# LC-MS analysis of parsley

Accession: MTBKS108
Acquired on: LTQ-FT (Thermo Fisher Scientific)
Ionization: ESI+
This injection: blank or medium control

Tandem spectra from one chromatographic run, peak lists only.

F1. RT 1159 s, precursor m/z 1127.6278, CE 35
strong (>30%): 1095.1605 1113.0400
medium (5-30%): 1100.7644

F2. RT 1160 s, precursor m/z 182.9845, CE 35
strong (>30%): 141.8655
medium (5-30%): 165.0203
weak (<5%): 105.0815 139.0157

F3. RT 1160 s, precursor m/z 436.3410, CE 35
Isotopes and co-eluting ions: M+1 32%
strong (>30%): 392.1411
medium (5-30%): 391.1219 418.9610
weak (<5%): 149.1412 261.8076 275.1096 285.3264 353.9639 364.6818 393.9764 400.7439 412.2307 413.6813 419.7539

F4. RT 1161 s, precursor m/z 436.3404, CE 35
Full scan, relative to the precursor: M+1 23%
strong (>30%): 391.0271
medium (5-30%): 394.8125
weak (<5%): 148.9603 167.1174 227.0852 279.0194 332.0986 390.0234 418.7761 426.8463

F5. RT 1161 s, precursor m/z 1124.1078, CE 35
strong (>30%): 991.0859 992.2858 1105.7395 1116.4143
medium (5-30%): 789.6209 993.4106 1076.2498

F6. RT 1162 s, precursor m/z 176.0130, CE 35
strong (>30%): 135.0568 158.0081
medium (5-30%): 129.9728 136.9631 148.0748 152.8432 159.8490
weak (<5%): 119.0451 131.9758 132.9417 134.0105 146.8768 159.0260 161.2039

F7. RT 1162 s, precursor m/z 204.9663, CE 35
strong (>30%): 132.9056 158.9892 161.0434 164.0634 182.1046 187.0109 189.9601
medium (5-30%): 107.0038 120.9965 135.0244 144.0523 149.1050 160.0538 177.0253

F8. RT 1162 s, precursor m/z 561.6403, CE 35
strong (>30%): 502.5639 525.0496 540.2670 542.7038 544.0051 546.7306
medium (5-30%): 295.2371 364.0432 407.1893 503.8499 518.8201 520.2669 533.5684 544.8741

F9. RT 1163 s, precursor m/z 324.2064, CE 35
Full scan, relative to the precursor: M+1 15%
strong (>30%): 268.1685
weak (<5%): 212.1329

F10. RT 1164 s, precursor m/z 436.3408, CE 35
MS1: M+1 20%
strong (>30%): 390.9602
weak (<5%): 148.9875 237.1830 260.2342 279.0493 377.2979 394.9524 395.6832 407.1642 408.9115 417.4721 418.4628 419.2783 421.6827

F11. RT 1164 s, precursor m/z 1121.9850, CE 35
strong (>30%): 890.2532 990.1921
medium (5-30%): 442.3280 778.1636 858.1166 878.0126 879.1033 991.4459 1121.9695
weak (<5%): 678.2355 767.3762 790.0100 1102.4642 1103.3035

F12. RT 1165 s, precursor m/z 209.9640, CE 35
strong (>30%): 191.8320
weak (<5%): 168.0184 168.9094 182.0517 193.0795 194.1358
